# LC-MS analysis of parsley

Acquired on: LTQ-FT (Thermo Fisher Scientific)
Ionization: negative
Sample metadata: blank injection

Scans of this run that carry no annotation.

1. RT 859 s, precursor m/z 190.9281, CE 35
146.921 -- 100

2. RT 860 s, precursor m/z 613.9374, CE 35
595.913 -- 100 / 590.374 -- 39 / 537.993 -- 31 / 567.839 -- 27

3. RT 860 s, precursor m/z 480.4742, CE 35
457.655 -- 100 / 434.084 -- 87 / 436.046 -- 37 / 397.031 -- 31 / 359.657 -- 29 /
462.867 -- 24 / 169.094 -- 23 / 461.845 -- 16 / 451.364 -- 14 / 334.026 -- 13 /
334.771 -- 9 / 419.406 -- 8

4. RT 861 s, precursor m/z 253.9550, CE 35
208.075 -- 100 / 235.899 -- 71 / 207.042 -- 41 / 238.807 -- 4 / 227.928 -- 2

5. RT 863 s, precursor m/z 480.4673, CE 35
470.656 -- 100 / 436.892 -- 81 / 452.201 -- 76 / 434.691 -- 38 / 392.812 -- 35 /
417.941 -- 26 / 458.335 -- 25 / 281.053 -- 24 / 443.849 -- 20 / 462.000 -- 19 /
407.879 -- 19 / 407.176 -- 18 / 462.949 -- 16 / 436.057 -- 15

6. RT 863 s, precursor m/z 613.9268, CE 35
605.216 -- 100 / 505.396 -- 67 / 454.037 -- 27 / 495.302 -- 25 / 570.522 -- 15

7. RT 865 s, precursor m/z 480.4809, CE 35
461.998 -- 100 / 433.913 -- 67 / 449.008 -- 50 / 457.297 -- 42 / 462.772 -- 41 /
434.945 -- 25 / 472.972 -- 16 / 412.724 -- 15 / 426.724 -- 15 / 466.744 -- 13 /
450.840 -- 11 / 376.986 -- 11 / 396.854 -- 10 / 406.758 -- 10

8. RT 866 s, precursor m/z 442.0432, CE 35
432.449 -- 100 / 397.870 -- 62 / 423.974 -- 52 / 433.693 -- 37 / 425.029 -- 33 /
374.041 -- 31 / 415.057 -- 28 / 397.148 -- 27 / 396.213 -- 24 / 425.906 -- 10

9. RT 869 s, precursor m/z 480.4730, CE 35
461.915 -- 100 / 470.758 -- 85 / 281.084 -- 67 / 218.913 -- 59 / 415.701 -- 53 /
477.011 -- 50 / 435.272 -- 48 / 434.341 -- 42 / 436.856 -- 40 / 417.928 -- 37 /
411.685 -- 34

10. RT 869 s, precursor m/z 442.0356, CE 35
398.087 -- 100 / 433.080 -- 55 / 425.115 -- 35 / 352.211 -- 28 / 395.955 -- 14

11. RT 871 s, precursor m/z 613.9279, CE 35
356.855 -- 100 / 570.034 -- 96 / 329.190 -- 84 / 591.263 -- 80 / 596.072 -- 80 /
559.041 -- 80 / 581.728 -- 66 / 567.357 -- 48 / 597.083 -- 27

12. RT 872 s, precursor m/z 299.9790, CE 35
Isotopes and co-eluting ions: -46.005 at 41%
281.941 -- 100 / 254.109 -- 96 / 255.844 -- 58 / 284.103 -- 41 / 281.255 -- 37 /
253.117 -- 22 / 231.745 -- 8 / 282.740 -- 6 / 225.251 -- 6 / 237.297 -- 6 /
236.050 -- 5

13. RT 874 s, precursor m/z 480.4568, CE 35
461.810 -- 100 / 462.838 -- 58 / 433.677 -- 50 / 471.003 -- 43 / 412.753 -- 23 /
435.511 -- 22 / 330.838 -- 18 / 406.778 -- 18 / 436.113 -- 15 / 437.699 -- 10 /
460.851 -- 8 / 334.766 -- 7 / 392.796 -- 7 / 418.373 -- 5

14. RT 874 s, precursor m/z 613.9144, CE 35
591.222 -- 100 / 592.031 -- 33 / 546.289 -- 31 / 569.424 -- 20 / 567.863 -- 16

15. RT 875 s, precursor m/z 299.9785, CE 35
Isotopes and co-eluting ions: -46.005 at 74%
253.934 -- 100 / 253.106 -- 81 / 282.071 -- 39 / 283.950 -- 38 / 283.078 -- 36 /
294.205 -- 32 / 281.198 -- 30 / 271.969 -- 26 / 236.895 -- 24 / 284.937 -- 20 /
233.921 -- 16 / 242.246 -- 10

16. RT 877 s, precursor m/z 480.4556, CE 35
461.825 -- 100 / 388.323 -- 75 / 411.832 -- 64 / 471.711 -- 49 / 457.392 -- 46 /
434.808 -- 45 / 433.738 -- 38 / 463.304 -- 16 / 420.854 -- 15 / 437.022 -- 15 /
438.750 -- 13

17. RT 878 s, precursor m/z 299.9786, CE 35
281.855 -- 100 / 253.110 -- 55 / 254.007 -- 46 / 284.004 -- 43 / 283.036 -- 42 /
280.901 -- 40 / 284.809 -- 16 / 279.906 -- 16 / 232.119 -- 15 / 208.171 -- 13 /
235.870 -- 13

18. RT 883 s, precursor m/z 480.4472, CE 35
461.810 -- 100 / 462.797 -- 60 / 393.188 -- 48 / 436.676 -- 42 / 434.776 -- 33 /
417.800 -- 31 / 471.342 -- 26 / 406.922 -- 22 / 433.197 -- 17 / 280.981 -- 11 /
374.950 -- 11

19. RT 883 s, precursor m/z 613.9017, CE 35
596.024 -- 100 / 604.962 -- 74 / 595.221 -- 60 / 591.490 -- 40 / 569.725 -- 38 /
567.727 -- 31 / 586.712 -- 20

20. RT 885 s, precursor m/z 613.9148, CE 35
604.145 -- 100 / 596.377 -- 88 / 595.516 -- 72 / 568.053 -- 48 / 569.795 -- 24 /
568.898 -- 23

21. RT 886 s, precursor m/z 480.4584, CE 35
461.652 -- 100 / 462.873 -- 32 / 408.115 -- 15 / 435.846 -- 14 / 373.419 -- 13 /
392.974 -- 13 / 464.976 -- 12 / 471.789 -- 9 / 450.816 -- 8

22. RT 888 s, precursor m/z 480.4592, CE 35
461.889 -- 100 / 448.759 -- 60 / 452.103 -- 53 / 436.962 -- 38 / 335.039 -- 25 /
431.899 -- 24 / 406.001 -- 18 / 346.857 -- 15 / 464.904 -- 13 / 463.042 -- 12 /
445.206 -- 12 / 433.757 -- 9

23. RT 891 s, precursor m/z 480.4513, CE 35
461.674 -- 100 / 462.781 -- 75 / 433.818 -- 53 / 446.351 -- 47 / 436.262 -- 28 /
406.025 -- 26 / 470.881 -- 23 / 434.764 -- 21 / 436.913 -- 20 / 423.048 -- 13 /
444.258 -- 8 / 407.817 -- 8 / 463.413 -- 8 / 413.002 -- 7

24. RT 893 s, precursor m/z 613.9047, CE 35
605.435 -- 100 / 604.234 -- 53 / 591.022 -- 47 / 574.795 -- 46 / 567.847 -- 33 /
595.957 -- 20 / 540.734 -- 15 / 529.719 -- 15 / 569.466 -- 10

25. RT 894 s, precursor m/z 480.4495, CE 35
433.933 -- 100 / 461.959 -- 81 / 382.267 -- 38 / 432.985 -- 29 / 376.448 -- 21 /
437.178 -- 17 / 462.938 -- 16 / 434.819 -- 15 / 471.391 -- 13

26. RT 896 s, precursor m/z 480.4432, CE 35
462.981 -- 100 / 462.182 -- 78 / 434.015 -- 47 / 471.007 -- 38 / 434.756 -- 36 /
349.680 -- 23 / 412.917 -- 22 / 436.477 -- 20 / 392.684 -- 18 / 466.737 -- 17 /
291.889 -- 13 / 448.388 -- 8

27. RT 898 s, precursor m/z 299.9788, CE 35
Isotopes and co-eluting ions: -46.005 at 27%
281.849 -- 100 / 256.011 -- 93 / 254.070 -- 54 / 284.157 -- 21 / 283.104 -- 18 /
198.221 -- 15 / 188.123 -- 10 / 208.044 -- 6 / 284.860 -- 5 / 253.298 -- 5

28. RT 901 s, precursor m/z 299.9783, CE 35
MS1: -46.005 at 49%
254.162 -- 100 / 281.984 -- 67 / 282.982 -- 42 / 207.959 -- 19 / 284.099 -- 17 /
285.102 -- 12 / 252.958 -- 11 / 255.950 -- 10 / 196.143 -- 8 / 291.340 -- 7 /
256.927 -- 7 / 271.892 -- 6 / 231.858 -- 6 / 187.126 -- 5

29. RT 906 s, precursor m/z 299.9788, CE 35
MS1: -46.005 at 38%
281.766 -- 100 / 253.996 -- 87 / 282.848 -- 45 / 284.965 -- 44 / 256.318 -- 38 /
284.085 -- 26 / 212.016 -- 20 / 209.079 -- 10 / 252.934 -- 10 / 263.229 -- 7

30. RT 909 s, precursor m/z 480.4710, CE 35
462.465 -- 100 / 435.865 -- 70 / 407.790 -- 59 / 461.651 -- 55 / 433.994 -- 45 /
413.099 -- 42 / 390.862 -- 37 / 449.260 -- 32 / 406.727 -- 30 / 423.113 -- 29 /
433.373 -- 19 / 348.808 -- 17 / 404.764 -- 17
